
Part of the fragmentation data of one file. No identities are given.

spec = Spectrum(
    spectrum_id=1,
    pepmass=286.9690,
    peaks=[(143.050, 22), (207.012, 88), (286.969, 100)]
)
